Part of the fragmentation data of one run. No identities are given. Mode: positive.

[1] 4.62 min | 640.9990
99.9850 | 11; 179.0307 | 10; 195.9111 | 10; 238.9240 | 12; 269.0490 | 10
273.9531 | 11; 275.9236 | 10; 331.9523 | 13; 484.9448 | 14; 507.1504 | 10
519.9572 | 10; 534.4576 | 12; 547.7639 | 12; 571.4759 | 13; 578.0576 | 16
579.0084 | 10; 599.9932 | 13; 602.0174 | 36; 602.0640 | 10; 603.0206 | 12
606.2657 | 10; 641.0040 | 100

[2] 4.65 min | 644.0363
150.9867 | 18; 153.8719 | 16; 195.0208 | 18; 202.9616 | 19; 215.9201 | 17
252.9334 | 18; 289.9973 | 17; 319.0318 | 20; 443.4504 | 17; 541.9943 | 22
581.1856 | 20; 581.9872 | 21; 584.1760 | 22; 595.0706 | 21; 600.0077 | 17
602.0312 | 100; 621.1516 | 24; 622.0121 | 20; 626.2702 | 18; 641.0054 | 69
641.4877 | 30; 642.0218 | 24

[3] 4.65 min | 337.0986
97.0835 | 10; 155.0100 | 6; 162.9164 | 6; 172.9521 | 9; 204.8933 | 9
214.9172 | 8; 239.0112 | 8; 240.8695 | 7; 290.9313 | 5; 290.9908 | 5
292.1997 | 10; 296.1606 | 6; 297.0885 | 7; 307.0713 | 5; 312.8875 | 7
313.2109 | 5; 315.0860 | 5; 315.8877 | 6; 326.9860 | 10; 332.2095 | 6
337.1013 | 100

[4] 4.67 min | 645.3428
117.0394 | 18; 136.9158 | 18; 172.0316 | 19; 288.0013 | 17; 318.8775 | 15
333.0291 | 17; 390.2266 | 20; 401.9951 | 24; 427.0055 | 17; 479.0151 | 25
498.8351 | 17; 518.9515 | 16; 519.9652 | 25; 562.4428 | 19; 574.7294 | 16
583.2980 | 17; 589.6937 | 17; 598.0503 | 17; 624.9797 | 18; 643.2737 | 16
643.4715 | 17; 645.3488 | 100

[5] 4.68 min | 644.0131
99.9856 | 2; 136.9203 | 2; 184.9686 | 2; 254.9296 | 2; 298.8743 | 2
306.9957 | 2; 368.8920 | 2; 372.9457 | 2; 419.0143 | 2; 450.3508 | 2
515.9329 | 2; 518.0024 | 2; 544.0558 | 2; 564.0300 | 2; 596.9989 | 2
602.0108 | 6; 615.9335 | 2; 622.0375 | 3; 640.9181 | 3; 640.9987 | 16
641.5083 | 7; 644.0091 | 100

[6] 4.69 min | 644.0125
170.1164 | 2; 171.0932 | 3; 188.9598 | 2; 289.9260 | 3; 317.0768 | 3
451.4782 | 3; 474.5559 | 2; 476.9716 | 2; 535.0660 | 3; 542.9885 | 2
555.8962 | 2; 556.4894 | 3; 563.4025 | 3; 582.0078 | 2; 586.9087 | 2
602.0196 | 8; 617.9673 | 2; 641.0032 | 17; 641.3660 | 2; 641.5298 | 4
642.0201 | 3; 644.0114 | 100

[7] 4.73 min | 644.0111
226.9642 | 5; 312.0573 | 5; 330.8375 | 5; 348.9071 | 5; 364.9427 | 5
373.9173 | 4; 381.8389 | 4; 391.8182 | 4; 413.9845 | 5; 462.2253 | 5
473.2046 | 4; 518.0003 | 6; 533.2535 | 5; 540.0447 | 5; 602.0293 | 11
622.0390 | 7; 623.1072 | 5; 624.0204 | 8; 640.9963 | 26; 641.5045 | 5
642.0128 | 6; 644.0157 | 100

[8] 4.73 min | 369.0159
183.9545 | 45; 186.9699 | 32; 188.9626 | 41; 229.9242 | 46; 243.9428 | 44
245.9377 | 37; 246.9180 | 54; 247.9368 | 100; 254.9292 | 87; 269.9404 | 51
277.1122 | 34; 288.9695 | 37; 296.9902 | 39; 298.9211 | 33; 299.9846 | 34
307.9934 | 39; 309.9554 | 51; 331.9567 | 58; 338.9987 | 42; 348.7275 | 34
349.0045 | 86; 360.0085 | 38

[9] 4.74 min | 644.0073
123.9979 | 2; 187.0204 | 2; 254.9288 | 3; 277.9868 | 2; 289.8633 | 2
290.9285 | 2; 347.8929 | 3; 364.8268 | 3; 404.7622 | 2; 419.9756 | 2
477.9952 | 2; 518.0155 | 3; 546.9507 | 3; 575.9772 | 2; 600.7991 | 2
602.0204 | 7; 602.4984 | 2; 609.4520 | 3; 622.0254 | 2; 641.0001 | 12
641.4999 | 8; 644.0107 | 100

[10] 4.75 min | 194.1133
107.0489 | 7; 135.0454 | 51; 136.0421 | 9; 149.9640 | 6; 170.0496 | 7
170.9347 | 7; 188.9710 | 7; 190.9970 | 7; 194.1142 | 100

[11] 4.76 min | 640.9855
212.9160 | 43; 216.9734 | 41; 237.9569 | 43; 242.9449 | 41; 247.9381 | 87
282.8750 | 50; 301.0940 | 46; 308.9450 | 52; 321.2011 | 48; 340.2214 | 50
405.1315 | 89; 435.9776 | 56; 439.9852 | 57; 460.8331 | 48; 477.9967 | 48
517.1424 | 43; 518.0101 | 70; 532.8620 | 48; 536.9992 | 56; 566.9977 | 50
574.9904 | 52; 602.0198 | 100

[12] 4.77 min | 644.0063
120.0799 | 3; 188.9147 | 3; 254.9205 | 3; 295.9276 | 3; 339.8447 | 3
357.0314 | 3; 371.9838 | 3; 380.0153 | 4; 462.7982 | 4; 499.6574 | 3
528.9778 | 4; 567.0021 | 3; 579.1264 | 3; 580.0804 | 4; 602.0254 | 11
603.0222 | 8; 634.6046 | 3; 641.0007 | 12; 641.4063 | 3; 641.5114 | 13
642.0005 | 4; 644.0107 | 100

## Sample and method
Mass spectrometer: impact
Study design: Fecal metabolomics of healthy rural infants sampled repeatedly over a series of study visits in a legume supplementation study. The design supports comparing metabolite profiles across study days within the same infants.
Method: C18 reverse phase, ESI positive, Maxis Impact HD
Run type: blank
Dataset: Malawi Legume Study
